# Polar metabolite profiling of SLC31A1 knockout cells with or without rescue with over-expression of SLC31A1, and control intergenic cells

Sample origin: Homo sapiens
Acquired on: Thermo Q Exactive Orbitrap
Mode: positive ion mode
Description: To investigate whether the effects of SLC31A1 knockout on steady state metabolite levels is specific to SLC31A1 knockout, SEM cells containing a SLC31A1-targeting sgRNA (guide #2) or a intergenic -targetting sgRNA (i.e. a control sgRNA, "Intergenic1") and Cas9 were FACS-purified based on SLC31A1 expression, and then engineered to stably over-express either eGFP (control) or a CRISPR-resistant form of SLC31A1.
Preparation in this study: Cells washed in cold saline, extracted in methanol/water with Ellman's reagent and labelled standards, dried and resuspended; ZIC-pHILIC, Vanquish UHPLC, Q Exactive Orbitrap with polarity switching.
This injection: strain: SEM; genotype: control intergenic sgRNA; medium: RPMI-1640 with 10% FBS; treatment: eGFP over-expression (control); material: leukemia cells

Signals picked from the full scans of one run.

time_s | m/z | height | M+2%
8 | 144.982 | 1.3e7 | 45
8 | 137.082 | 5.6e6 | -
25 | 124.087 | 2.3e7 | -
25 | 98.071 | 1.1e7 | -
31 | 85.076 | 1.3e7 | -
31 | 103.087 | 4.3e6 | -
37 | 119.081 | 3.5e6 | -
41 | 85.076 | 1.2e7 | -
53 | 103.087 | 3.3e6 | -
67 | 85.076 | 6.4e6 | -
79 | 85.076 | 7.4e6 | -
80 | 112.087 | 7.0e6 | -
92 | 85.076 | 5.7e6 | -
95 | 904.590 | 6.6e6 | 27
95 | 836.546 | 3.6e6 | -
95 | 838.560 | 3.5e6 | -
97 | 902.394 | 7.1e6 | 19
97 | 790.563 | 5.6e6 | -
97 | 627.534 | 5.6e6 | 22
97 | 885.367 | 5.0e6 | 16
97 | 750.541 | 4.5e6 | -
97 | 724.527 | 4.5e6 | -
97 | 87.399 | 3.0e6 | -
98 | 808.584 | 5.0e7 | -
98 | 784.584 | 2.9e7 | -
98 | 806.569 | 2.8e7 | -
98 | 834.600 | 2.7e7 | -
98 | 768.553 | 1.0e7 | -
98 | 391.284 | 8.7e6 | -
98 | 856.584 | 5.0e6 | -
98 | 87.399 | 4.5e6 | -
98 | 854.569 | 4.3e6 | -
98 | 766.574 | 4.2e6 | -
98 | 792.590 | 3.9e6 | -
98 | 830.568 | 3.3e6 | -
98 | 767.540 | 3.2e6 | -
98 | 858.598 | 2.8e6 | -
100 | 810.600 | 4.9e7 | -
100 | 782.569 | 3.0e7 | -
100 | 759.572 | 2.6e7 | -
100 | 832.584 | 2.4e7 | -
100 | 836.614 | 1.4e7 | -
100 | 780.554 | 8.8e6 | -
100 | 796.620 | 6.8e6 | -
100 | 794.605 | 6.7e6 | -
100 | 768.589 | 6.1e6 | -
100 | 804.553 | 3.6e6 | -
100 | 798.600 | 2.9e6 | -
100 | 820.620 | 2.6e6 | -
100 | 745.593 | 2.6e6 | -
101 | 772.584 | 1.1e7 | -
103 | 756.553 | 5.4e6 | -
103 | 722.507 | 2.6e6 | -
104 | 758.569 | 5.7e7 | -
104 | 730.538 | 8.7e6 | -
104 | 766.536 | 6.5e6 | -
104 | 744.590 | 5.3e6 | -
104 | 718.538 | 5.2e6 | -
104 | 769.556 | 4.7e6 | -
104 | 704.525 | 4.3e6 | -
104 | 84.620 | 3.4e6 | -
104 | 800.615 | 3.4e6 | -
104 | 81.394 | 2.9e6 | -
104 | 361.222 | 2.8e6 | -
104 | 678.475 | 2.8e6 | -
104 | 399.250 | 2.6e6 | -
106 | 786.600 | 1.4e8 | -
106 | 393.286 | 1.2e8 | 3
106 | 732.553 | 8.4e7 | -
106 | 376.259 | 4.8e7 | 3
106 | 706.538 | 2.1e7 | 12
106 | 812.614 | 2.0e7 | -
106 | 774.599 | 1.2e7 | 13
106 | 184.073 | 1.0e7 | -
106 | 421.317 | 9.9e6 | -
106 | 718.574 | 9.2e6 | 30
106 | 772.621 | 4.1e6 | -
106 | 770.567 | 4.0e6 | -
106 | 774.636 | 3.9e6 | 14
106 | 794.567 | 3.8e6 | -
106 | 87.398 | 3.4e6 | -
106 | 797.624 | 3.3e6 | 30
106 | 770.604 | 2.9e6 | -
106 | 322.201 | 2.8e6 | -
106 | 84.619 | 2.8e6 | -
106 | 716.559 | 2.7e6 | -
106 | 650.439 | 2.6e6 | -
108 | 760.584 | 2.3e8 | 14
108 | 788.615 | 1.0e8 | 13
108 | 703.574 | 6.0e7 | 11
108 | 746.569 | 2.0e7 | 17
108 | 783.572 | 1.4e7 | -
108 | 746.605 | 1.3e7 | 15
108 | 744.553 | 9.9e6 | -
108 | 814.631 | 9.7e6 | 27
108 | 343.154 | 9.5e6 | -
108 | 84.509 | 7.8e6 | -
108 | 752.558 | 7.3e6 | 19
108 | 84.507 | 6.1e6 | -
108 | 352.160 | 5.9e6 | -
